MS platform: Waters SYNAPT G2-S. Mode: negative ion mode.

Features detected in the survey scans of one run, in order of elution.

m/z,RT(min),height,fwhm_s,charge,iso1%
431.219,3.69,1.3e4,16,-,-
153.091,3.69,1.2e4,16,-,-
207.062,3.69,4.6e3,20,-,-
141.091,3.69,4.0e3,16,-,-
185.080,3.69,3.8e3,16,-,-
146.060,3.69,3.3e3,12,-,-
245.136,3.69,3.1e3,16,-,-
287.047,3.69,2.5e3,16,-,-
257.147,3.75,1.5e4,20,-,-
387.195,3.75,1.3e4,16,-,-
343.134,3.83,6.7e3,15,-,-
231.122,3.83,4.6e3,12,-,-
381.112,3.83,4.4e3,15,-,-
243.121,3.83,4.4e3,15,-,-
383.164,3.89,1.4e4,15,-,-
447.215,3.89,9.9e3,16,1,27
193.034,3.89,6.3e3,16,-,-
325.088,3.89,5.4e3,25,-,-
451.150,3.89,4.4e3,20,-,-
407.184,3.89,2.1e3,16,-,-
245.091,3.94,1.5e5,20,-,-
385.162,3.94,1.7e4,23,-,-
393.206,3.94,8.3e3,15,1,16
144.044,3.94,7.2e3,12,-,-
445.200,3.94,6.2e3,15,-,-
199.005,3.94,4.1e3,12,-,-
199.096,3.94,3.1e3,20,-,-
283.114,3.94,2.2e3,28,-,-
245.136,4.02,7.7e3,17,-,-
183.101,4.02,7.6e3,25,-,-
555.231,4.02,4.4e3,17,-,-
427.114,4.02,3.9e3,25,-,-
289.161,4.02,3.2e3,20,-,-
267.118,4.02,2.8e3,23,-,-
385.179,4.02,2.2e3,20,-,-
425.137,4.08,6.0e4,23,1,21
459.141,4.08,1.6e4,23,1,22
359.128,4.08,1.1e4,17,1,20
481.123,4.08,7.4e3,23,1,22
201.021,4.08,4.3e3,17,-,-
